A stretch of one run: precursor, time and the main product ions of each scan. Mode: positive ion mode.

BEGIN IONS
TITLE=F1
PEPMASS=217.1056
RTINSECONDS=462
80.9489 16
115.9641 6
133.9354 9
134.0713 10
149.9629 6
166.8963 8
174.9541 9
175.0846 6
175.9652 10
217.1044 100
END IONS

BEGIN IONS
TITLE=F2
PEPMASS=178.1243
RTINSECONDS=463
119.0334 8
119.0519 17
133.9746 4
135.9239 7
178.1233 100
END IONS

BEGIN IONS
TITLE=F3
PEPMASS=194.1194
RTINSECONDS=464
89.0571 10
97.9949 10
128.9869 9
133.0877 7
135.0455 44
150.9913 10
152.1211 8
172.9748 11
194.1206 100
END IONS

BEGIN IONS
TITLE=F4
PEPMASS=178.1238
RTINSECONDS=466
74.9275 7
119.0504 29
135.9286 13
151.1253 8
153.9377 6
178.1253 100
END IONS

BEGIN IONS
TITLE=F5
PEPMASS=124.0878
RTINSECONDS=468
114.9473 7
116.9729 6
124.0889 100
END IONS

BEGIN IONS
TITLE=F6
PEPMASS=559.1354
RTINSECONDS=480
223.0657 9
225.0597 13
299.0690 9
306.8150 7
357.0775 8
371.1008 7
371.1220 10
372.1089 6
373.0931 7
559.1323 100
END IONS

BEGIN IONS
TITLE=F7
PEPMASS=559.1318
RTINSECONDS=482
177.0554 9
223.0702 10
227.0386 22
372.1011 13
373.1000 28
374.0114 9
435.7481 11
469.9851 9
530.1631 10
559.1354 100
END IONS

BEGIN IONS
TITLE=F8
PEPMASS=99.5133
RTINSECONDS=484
88.0062 42
89.0021 16
97.0102 100
END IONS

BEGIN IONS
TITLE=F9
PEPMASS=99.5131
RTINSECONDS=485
88.0066 59
97.0102 92
99.5146 100
END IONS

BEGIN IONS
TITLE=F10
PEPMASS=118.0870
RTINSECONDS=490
116.9694 9
117.0713 27
117.9836 10
118.0233 5
118.0874 100
END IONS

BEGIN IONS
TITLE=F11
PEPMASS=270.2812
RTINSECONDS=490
83.0855 12
161.9646 13
164.9857 12
170.1483 16
171.9621 14
177.1651 18
189.9957 15
222.9404 11
268.2608 18
270.2825 100
END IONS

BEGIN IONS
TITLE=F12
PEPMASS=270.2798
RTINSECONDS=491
80.9507 10
123.1183 9
166.9828 6
175.1459 11
180.0975 12
190.0001 6
195.1713 8
248.1344 5
267.2545 7
270.2795 100
END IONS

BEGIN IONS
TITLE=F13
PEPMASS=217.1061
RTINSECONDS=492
99.0834 7
128.9838 9
135.9277 31
151.9371 9
157.1093 15
169.9387 11
171.9474 10
174.9603 10
192.9829 14
217.1065 100
END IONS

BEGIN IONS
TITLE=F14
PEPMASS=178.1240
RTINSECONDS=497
85.0675 6
110.9729 5
119.0507 20
136.0880 10
137.9246 13
137.9675 6
153.9342 6
178.1246 100
END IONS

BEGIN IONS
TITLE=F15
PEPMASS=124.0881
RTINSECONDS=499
91.0306 7
101.9533 7
115.9718 5
124.0881 100
END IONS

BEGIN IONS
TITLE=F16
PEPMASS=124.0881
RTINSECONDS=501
115.9675 22
124.0877 100
END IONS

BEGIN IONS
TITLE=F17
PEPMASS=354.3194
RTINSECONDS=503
75.0277 26
95.0165 12
97.0477 12
121.0697 15
131.0894 14
186.9851 13
313.2990 15
314.0710 11
331.3023 100
354.3193 41
END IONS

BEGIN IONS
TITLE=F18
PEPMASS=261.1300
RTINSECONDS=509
177.0125 5
184.8908 7
189.0884 7
194.0123 5
205.0472 8
233.1229 7
261.1316 100
END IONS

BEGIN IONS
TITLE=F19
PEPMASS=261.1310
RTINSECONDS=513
134.0746 15
137.1097 10
156.0413 8
255.9181 12
261.1290 100
END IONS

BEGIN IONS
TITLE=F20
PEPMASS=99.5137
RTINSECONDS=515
88.0058 69
96.0099 30
97.0115 100
98.0119 43
END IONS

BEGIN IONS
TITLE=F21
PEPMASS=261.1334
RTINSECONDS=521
80.9503 5
120.0436 3
134.9989 9
164.1044 3
164.9291 3
220.8623 3
233.8983 3
241.9303 3
259.1138 6
261.1305 100
END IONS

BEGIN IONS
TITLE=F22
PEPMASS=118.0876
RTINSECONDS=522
88.0108 5
115.0520 5
118.0864 100
END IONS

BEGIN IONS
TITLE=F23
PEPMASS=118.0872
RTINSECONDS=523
116.9715 20
117.0697 6
117.9597 25
117.9825 11
118.0871 100
118.1234 22
END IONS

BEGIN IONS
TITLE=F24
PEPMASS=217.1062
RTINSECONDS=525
80.9475 7
111.1193 12
133.9312 15
151.9418 9
153.9403 8
159.0041 8
177.0234 13
205.9229 7
205.9586 8
217.1057 100
END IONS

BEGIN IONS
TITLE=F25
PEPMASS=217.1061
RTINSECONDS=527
133.9301 16
135.9722 6
169.9465 8
174.9575 19
174.9929 7
183.1043 13
192.9186 13
193.9938 9
199.1864 9
217.1060 100
END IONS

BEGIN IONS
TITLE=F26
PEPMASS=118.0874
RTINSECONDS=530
76.9327 8
78.9231 9
94.9460 8
118.0862 100
END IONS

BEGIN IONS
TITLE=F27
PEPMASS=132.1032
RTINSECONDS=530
86.0977 100
106.0137 12
107.0154 13
108.0342 10
111.0233 14
112.0143 7
113.9433 7
120.0268 21
132.1020 74
END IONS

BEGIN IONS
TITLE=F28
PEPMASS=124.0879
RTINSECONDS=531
84.9601 5
116.9730 11
124.0885 100
END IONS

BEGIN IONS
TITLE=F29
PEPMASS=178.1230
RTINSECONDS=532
119.0507 19
120.0554 7
129.0641 4
135.9287 15
136.9242 7
155.9336 5
160.1095 7
173.9458 4
178.1258 100
END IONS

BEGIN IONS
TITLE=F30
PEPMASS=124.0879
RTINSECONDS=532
102.9489 7
116.9721 6
124.0882 100
END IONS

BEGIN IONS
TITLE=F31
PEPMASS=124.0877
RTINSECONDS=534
80.0506 9
97.0798 7
124.0904 100
END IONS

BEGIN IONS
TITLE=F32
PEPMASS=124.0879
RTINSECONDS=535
95.0487 5
115.9673 9
124.0886 100
END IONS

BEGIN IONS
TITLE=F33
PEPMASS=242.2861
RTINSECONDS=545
83.0863 11
90.9791 8
101.0633 8
141.0919 10
154.0705 9
184.8937 7
200.9739 8
203.9683 6
224.0321 8
242.2867 100
END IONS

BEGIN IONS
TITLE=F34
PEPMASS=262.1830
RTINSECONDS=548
125.0364 64
150.0447 56
182.0884 59
242.0084 49
242.9773 49
262.1842 100
END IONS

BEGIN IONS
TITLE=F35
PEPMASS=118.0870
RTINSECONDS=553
94.9436 10
118.0864 100
END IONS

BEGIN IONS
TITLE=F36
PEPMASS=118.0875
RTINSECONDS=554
94.9468 4
118.0864 100
END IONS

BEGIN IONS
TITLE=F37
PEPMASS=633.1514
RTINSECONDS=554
223.0660 9
224.0673 7
287.0187 5
301.0656 6
357.0743 7
371.9564 5
372.1097 5
373.1031 8
374.0971 6
633.1505 100
END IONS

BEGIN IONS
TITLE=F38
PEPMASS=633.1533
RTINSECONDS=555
87.0429 4
224.0650 6
287.0137 5
355.0710 5
357.0693 9
371.1116 5
372.0996 9
373.1064 13
447.1198 5
633.1479 100
END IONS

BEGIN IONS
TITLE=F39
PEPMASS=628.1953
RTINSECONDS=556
167.0520 21
223.0648 47
225.0425 32
281.0502 19
285.0151 24
299.0628 46
355.0708 89
356.0718 20
371.1031 100
372.0987 28
END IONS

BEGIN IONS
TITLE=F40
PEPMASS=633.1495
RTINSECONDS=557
223.0648 9
225.0595 5
237.0549 3
270.9640 3
345.7272 3
355.0689 5
372.1002 3
373.1036 12
448.1140 3
633.1535 100
END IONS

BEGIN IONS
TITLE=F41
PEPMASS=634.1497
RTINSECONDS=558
107.9692 12
231.9389 15
240.0994 12
256.9793 12
373.1007 14
448.1120 12
510.8050 12
592.8021 11
632.1946 12
634.1458 100
END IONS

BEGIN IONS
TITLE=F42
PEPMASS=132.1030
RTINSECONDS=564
80.0052 9
86.0981 53
97.0095 9
98.0079 8
110.0159 9
111.0209 24
120.0225 16
132.1037 100
END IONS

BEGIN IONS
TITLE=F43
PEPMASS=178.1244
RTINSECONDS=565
153.9391 35
155.9334 13
155.9686 10
178.1234 100
END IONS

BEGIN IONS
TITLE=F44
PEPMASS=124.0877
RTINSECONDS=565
115.9641 5
124.0876 100
END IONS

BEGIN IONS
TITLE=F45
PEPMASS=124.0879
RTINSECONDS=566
78.0324 6
124.0878 100
END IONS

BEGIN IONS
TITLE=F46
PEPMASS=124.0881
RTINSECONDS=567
83.0566 4
115.9623 4
124.0860 100
END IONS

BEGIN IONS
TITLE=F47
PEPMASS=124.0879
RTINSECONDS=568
116.9657 4
124.0885 100
END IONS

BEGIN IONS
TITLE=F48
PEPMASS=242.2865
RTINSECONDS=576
85.1022 8
200.8743 4
200.9680 5
222.0028 8
239.9717 3
242.2866 100
END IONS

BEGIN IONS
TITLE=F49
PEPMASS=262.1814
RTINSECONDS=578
184.8871 25
196.8633 16
201.1056 17
220.1965 25
227.1427 28
240.0189 18
245.1503 39
262.1809 100
END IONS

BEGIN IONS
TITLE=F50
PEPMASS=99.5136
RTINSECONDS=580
88.0029 100
97.0113 65
END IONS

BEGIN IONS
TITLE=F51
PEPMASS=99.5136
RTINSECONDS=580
88.0025 40
97.0092 38
99.5128 100
END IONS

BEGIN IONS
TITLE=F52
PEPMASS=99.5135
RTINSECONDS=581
74.9380 24
89.0034 51
97.0122 100
END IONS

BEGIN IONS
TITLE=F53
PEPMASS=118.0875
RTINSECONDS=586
94.9444 6
100.0787 9
118.0871 100
END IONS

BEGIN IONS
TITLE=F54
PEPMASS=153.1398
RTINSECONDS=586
152.1276 18
153.0631 18
153.0899 6
153.1394 100
END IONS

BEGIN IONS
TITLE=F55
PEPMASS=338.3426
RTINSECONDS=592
80.9425 10
83.0844 12
114.0913 14
123.0397 17
124.0862 17
139.1490 16
164.9354 16
276.1518 9
303.3195 17
338.3430 100
END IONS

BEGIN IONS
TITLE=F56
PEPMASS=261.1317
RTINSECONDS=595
80.9449 7
115.9633 7
117.0712 15
145.1018 15
152.1293 13
213.0617 7
214.1356 10
246.1645 7
261.1309 100
END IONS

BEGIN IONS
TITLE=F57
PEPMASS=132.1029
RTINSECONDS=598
86.0961 100
87.1018 17
88.0057 36
97.0126 19
105.9867 21
111.0217 73
115.9657 10
120.0253 28
126.9682 13
132.1048 98
END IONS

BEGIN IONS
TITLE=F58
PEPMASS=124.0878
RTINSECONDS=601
123.0569 15
123.0938 11
123.8600 4
123.9620 6
124.0374 4
124.0878 100
END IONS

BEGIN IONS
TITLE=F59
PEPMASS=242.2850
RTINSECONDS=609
90.9782 7
149.1316 8
155.1816 8
158.9091 8
165.1221 8
178.9530 5
226.1891 6
229.9023 6
242.2886 100
END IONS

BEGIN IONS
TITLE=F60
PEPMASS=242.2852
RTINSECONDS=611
114.1086 4
184.8913 4
199.0103 6
228.8966 10
242.2862 100
END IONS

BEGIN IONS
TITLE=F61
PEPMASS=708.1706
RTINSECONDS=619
169.0604 9
223.0628 13
225.0669 14
271.1042 9
283.0406 11
285.0059 15
297.1042 9
357.0696 17
447.1209 17
708.1658 100
END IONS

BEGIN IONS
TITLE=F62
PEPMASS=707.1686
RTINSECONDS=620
184.0724 5
223.0666 11
301.0732 4
355.0630 5
356.0816 5
357.0674 9
372.1100 5
373.0934 6
431.0831 5
707.1688 100
END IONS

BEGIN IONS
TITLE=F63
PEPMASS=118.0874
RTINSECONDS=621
116.9725 41
117.0701 32
117.9603 37
118.0876 100
118.1205 19
END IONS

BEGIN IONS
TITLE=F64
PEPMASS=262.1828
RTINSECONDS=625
80.9482 11
135.0020 5
165.0916 4
214.8782 4
220.1528 5
222.9911 7
238.0023 5
245.8844 4
246.1579 4
262.1801 100
END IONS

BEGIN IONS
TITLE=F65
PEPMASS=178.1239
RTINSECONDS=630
119.0453 15
135.9701 5
153.9364 10
154.9433 5
178.1242 100
END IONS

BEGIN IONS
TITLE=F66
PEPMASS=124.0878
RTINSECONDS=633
83.0219 2
124.0879 100
END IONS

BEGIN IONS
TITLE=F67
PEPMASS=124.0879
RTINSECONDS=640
83.0632 2
116.9737 2
124.0878 100
END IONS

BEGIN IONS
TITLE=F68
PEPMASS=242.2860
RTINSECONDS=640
83.0869 9
84.0914 9
85.1012 11
116.9708 6
121.1010 6
175.0031 7
184.8845 6
200.2032 6
227.1210 8
242.2880 100
END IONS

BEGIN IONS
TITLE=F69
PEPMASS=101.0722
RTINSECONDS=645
88.9904 7
98.0102 13
101.0722 100
END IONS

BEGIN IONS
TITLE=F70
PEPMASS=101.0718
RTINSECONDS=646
98.0088 6
101.0717 100
END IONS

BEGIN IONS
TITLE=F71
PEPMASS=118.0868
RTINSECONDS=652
98.9610 6
118.0871 100
END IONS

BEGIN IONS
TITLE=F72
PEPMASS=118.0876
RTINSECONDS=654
76.9316 5
94.9439 6
118.0889 100
END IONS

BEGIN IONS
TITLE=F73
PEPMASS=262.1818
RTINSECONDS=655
147.1193 8
179.1223 19
189.0952 8
216.1011 9
230.8882 4
243.8848 10
245.8877 14
262.1853 100
END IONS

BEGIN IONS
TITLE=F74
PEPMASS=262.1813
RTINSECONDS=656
146.0707 10
173.9605 10
175.0660 8
184.8841 7
206.0345 9
220.8711 7
221.1194 13
233.9070 8
245.1266 8
262.1822 100
END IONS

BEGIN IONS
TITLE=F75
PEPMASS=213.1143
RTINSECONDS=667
97.1014 15
130.0881 100
131.0928 12
155.0735 13
170.1877 20
171.1952 11
173.0965 11
213.1128 77
END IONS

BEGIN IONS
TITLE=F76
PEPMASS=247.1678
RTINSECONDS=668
124.0880 100
125.0926 15
176.9834 8
189.1094 8
200.8632 7
206.1413 16
212.1430 8
220.1163 4
236.9170 11
END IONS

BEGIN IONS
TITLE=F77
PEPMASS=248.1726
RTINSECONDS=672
103.9667 9
107.0654 9
124.0871 100
125.0905 10
162.9060 8
165.1122 11
166.1258 8
189.1183 8
189.9897 7
206.1437 6
END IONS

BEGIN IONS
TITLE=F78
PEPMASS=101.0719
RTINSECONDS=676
79.9982 4
89.0024 3
98.0089 18
99.0029 4
101.0718 100
END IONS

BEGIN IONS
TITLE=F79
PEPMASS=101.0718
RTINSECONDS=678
98.0076 14
101.0723 100
END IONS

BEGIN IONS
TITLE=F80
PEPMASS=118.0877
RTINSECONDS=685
76.9368 5
118.0867 100
END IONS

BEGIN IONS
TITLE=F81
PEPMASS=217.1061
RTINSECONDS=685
80.9490 24
171.9521 10
217.1066 100
END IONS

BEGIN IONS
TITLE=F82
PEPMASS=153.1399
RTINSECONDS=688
118.9622 4
124.0880 3
126.1485 2
135.9270 5
137.0987 4
153.1404 100
END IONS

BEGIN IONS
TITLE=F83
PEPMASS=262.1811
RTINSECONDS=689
118.9574 4
121.0657 6
124.0887 4
135.0021 12
194.0120 4
206.1245 5
216.0972 7
245.1611 7
260.1653 6
262.1823 100
END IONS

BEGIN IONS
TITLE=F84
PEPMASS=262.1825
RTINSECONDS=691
164.0737 8
164.1088 9
164.9226 8
177.0738 9
189.0927 8
203.1882 8
217.1650 8
223.9620 8
238.0117 9
262.1806 100
END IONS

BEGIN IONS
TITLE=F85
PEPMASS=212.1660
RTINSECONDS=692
80.9481 11
83.0873 9
97.9354 15
130.0878 79
141.9788 9
170.1933 13
171.0751 13
172.0262 12
193.1187 10
212.1672 100
END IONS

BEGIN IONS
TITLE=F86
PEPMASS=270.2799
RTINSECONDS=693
97.1022 7
148.0827 4
189.1205 8
199.0121 11
210.8847 4
226.2503 4
262.8381 8
270.2816 100
END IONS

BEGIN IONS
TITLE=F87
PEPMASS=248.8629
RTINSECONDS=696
80.9489 19
83.0647 7
123.9160 5
124.0873 100
148.0924 5
181.9550 6
184.8935 6
189.1177 5
191.0276 6
247.1625 29
END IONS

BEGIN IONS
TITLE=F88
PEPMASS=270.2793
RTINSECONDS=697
96.9213 5
129.0542 5
135.0015 4
173.0723 7
220.9028 5
225.1125 5
231.0943 5
246.0243 6
268.2630 6
270.2819 100
END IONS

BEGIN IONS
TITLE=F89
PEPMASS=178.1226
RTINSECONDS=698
111.0913 8
119.0477 16
124.0456 13
135.9254 23
136.0802 8
139.9924 7
153.9388 16
162.0260 10
162.1071 16
178.1247 100
END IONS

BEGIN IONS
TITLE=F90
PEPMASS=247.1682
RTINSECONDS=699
80.9482 10
82.0272 13
107.9686 10
124.0871 100
145.9656 12
157.0040 14
165.1138 10
181.9768 10
206.1376 11
247.1656 85
END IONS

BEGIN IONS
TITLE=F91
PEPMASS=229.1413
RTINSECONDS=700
90.9742 9
118.9662 8
119.9785 9
146.9569 9
160.9655 7
171.0889 9
181.9831 11
187.0622 11
192.1338 8
229.1415 100
END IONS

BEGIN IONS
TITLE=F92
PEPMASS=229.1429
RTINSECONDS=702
98.0215 11
119.9775 23
122.9653 9
124.0894 7
182.0622 10
184.8864 10
200.9096 8
211.1012 10
226.1774 8
229.1410 100
END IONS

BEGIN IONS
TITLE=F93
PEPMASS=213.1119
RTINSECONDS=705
114.0911 6
130.0866 71
130.1505 11
153.1658 7
170.0963 9
170.1856 8
171.1905 8
195.9510 6
197.9734 7
213.1117 100
END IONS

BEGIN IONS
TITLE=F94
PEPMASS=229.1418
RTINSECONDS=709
119.9768 11
148.0824 8
154.0555 6
182.9619 8
184.8935 9
186.9789 14
188.9042 12
193.1598 6
211.1221 6
229.1434 100
END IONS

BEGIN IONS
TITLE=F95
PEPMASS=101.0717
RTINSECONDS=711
89.0030 5
98.0074 5
101.0717 100
END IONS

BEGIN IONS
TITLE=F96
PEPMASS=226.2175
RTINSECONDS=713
90.9756 20
128.9663 14
140.9781 15
143.9583 21
161.9728 11
184.2070 15
184.9852 15
186.9796 15
198.0415 14
226.2169 100
END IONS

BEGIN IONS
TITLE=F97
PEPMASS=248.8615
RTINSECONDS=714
80.9493 23
82.9402 11
107.9670 18
124.0884 100
125.0857 13
188.0210 13
189.1113 14
190.1017 20
247.1294 14
247.1658 16
END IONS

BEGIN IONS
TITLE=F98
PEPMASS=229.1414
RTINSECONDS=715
81.0721 11
108.0483 10
119.9765 11
133.9618 9
157.0791 7
163.9384 11
163.9679 23
183.9741 11
212.8136 5
229.1392 100
END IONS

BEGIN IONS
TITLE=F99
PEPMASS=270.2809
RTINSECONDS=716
88.0789 7
101.0702 10
111.1211 7
137.0953 7
167.0546 7
172.1033 7
185.0202 7
221.0737 7
226.8994 7
270.2837 100
END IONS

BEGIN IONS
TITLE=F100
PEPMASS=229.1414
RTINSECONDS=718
82.9467 5
119.9770 14
127.9833 3
130.0878 4
145.9537 3
182.9779 5
184.8844 8
186.9836 5
211.1066 5
229.1430 100
END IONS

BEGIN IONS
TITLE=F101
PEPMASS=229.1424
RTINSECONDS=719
118.9662 13
130.0912 7
140.9063 8
146.9613 7
148.0909 30
154.0969 10
162.9984 8
186.9893 7
188.9831 8
229.1412 100
END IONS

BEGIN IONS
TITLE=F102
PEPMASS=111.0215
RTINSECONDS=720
83.9998 10
88.0029 29
92.9022 4
96.0119 12
97.0104 100
100.0123 11
100.9536 6
105.9929 7
106.0175 52
109.0181 29
END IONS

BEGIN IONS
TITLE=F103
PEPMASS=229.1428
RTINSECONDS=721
82.9465 7
107.9689 9
145.9524 8
146.0942 5
167.0596 5
168.1364 7
205.9673 6
210.8210 7
212.1684 9
229.1408 100
END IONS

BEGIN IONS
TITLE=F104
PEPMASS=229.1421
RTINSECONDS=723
107.0570 5
111.0428 6
119.9769 4
149.0730 4
163.9653 10
181.9773 3
183.9771 6
184.8860 5
204.0084 6
229.1419 100
END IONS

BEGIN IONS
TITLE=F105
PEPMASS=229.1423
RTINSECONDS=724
145.9591 9
163.9665 11
181.9764 13
186.9833 6
188.9053 6
208.9094 6
211.1288 11
229.1411 100
END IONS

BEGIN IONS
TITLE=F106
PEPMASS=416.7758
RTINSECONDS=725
80.9494 100
190.9076 25
208.9107 10
215.1093 11
282.9645 9
298.1202 9
318.7146 11
320.1113 10
359.0187 9
415.2342 22
END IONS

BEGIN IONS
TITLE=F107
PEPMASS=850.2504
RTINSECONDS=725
223.0656 28
299.0624 51
355.0714 67
356.0722 26
371.1025 100
372.1033 23
373.0930 29
429.0907 25
445.1227 39
850.2521 40
END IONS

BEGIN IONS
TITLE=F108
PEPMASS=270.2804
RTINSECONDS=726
85.0998 8
134.9881 12
135.0059 10
140.0537 8
151.0474 9
167.9211 10
173.0887 9
268.2230 14
268.2747 13
270.2823 100
END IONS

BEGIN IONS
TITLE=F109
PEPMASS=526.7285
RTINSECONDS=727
80.9488 28
94.9143 19
188.9080 23
190.9008 100
208.9095 32
320.8614 15
393.9791 19
493.0333 18
507.4128 15
524.3265 28
END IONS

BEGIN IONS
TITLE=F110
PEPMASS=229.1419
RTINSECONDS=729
119.9776 8
148.0868 5
163.9668 12
181.9792 6
189.1116 12
192.1472 5
200.9792 5
211.1210 5
213.1185 5
229.1419 100
END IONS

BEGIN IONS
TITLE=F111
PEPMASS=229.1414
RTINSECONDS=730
99.0474 6
101.0628 6
134.8436 9
148.0915 8
161.0025 8
184.8925 6
186.9756 7
190.1267 6
211.1255 8
229.1425 100
END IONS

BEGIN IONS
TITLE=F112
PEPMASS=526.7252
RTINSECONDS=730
123.0437 14
190.9014 100
191.1679 15
191.9099 16
208.9082 15
304.0412 14
342.7708 14
360.9876 15
484.7891 14
524.2781 14
END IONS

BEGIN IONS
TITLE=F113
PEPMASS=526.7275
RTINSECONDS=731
157.0801 11
190.9018 100
191.9048 18
196.8671 17
208.9108 15
210.9215 13
292.8203 12
357.1595 12
358.1380 12
358.8257 14
END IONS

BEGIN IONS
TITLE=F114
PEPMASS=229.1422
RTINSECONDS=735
82.9478 4
119.9780 10
149.0713 5
156.0499 5
163.9613 4
168.0380 5
186.9787 5
190.1003 4
211.1265 18
229.1448 100
END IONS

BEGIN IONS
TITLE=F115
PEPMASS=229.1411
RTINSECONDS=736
120.9746 7
143.9969 7
166.1386 6
169.0412 9
172.0870 7
179.0648 15
184.8903 7
187.0985 7
189.1154 7
229.1447 100
END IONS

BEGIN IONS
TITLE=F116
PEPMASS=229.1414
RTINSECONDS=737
116.9716 10
142.9914 6
145.9413 6
156.1691 3
169.1825 7
181.9715 5
184.8891 3
186.9689 7
229.1412 100
END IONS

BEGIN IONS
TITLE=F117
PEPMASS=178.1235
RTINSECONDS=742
98.0730 23
121.0665 18
123.0935 9
133.9747 8
135.9254 11
160.9681 8
178.1258 100
END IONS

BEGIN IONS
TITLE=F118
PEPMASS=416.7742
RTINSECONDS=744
80.9489 100
82.9468 25
90.9755 10
181.0777 9
185.9876 10
190.9054 26
209.0917 10
248.8596 8
275.8751 10
415.2287 12
END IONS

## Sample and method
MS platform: maXis
Sample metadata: run type: pooled QC
Data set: CalTech murine model autism study
Repository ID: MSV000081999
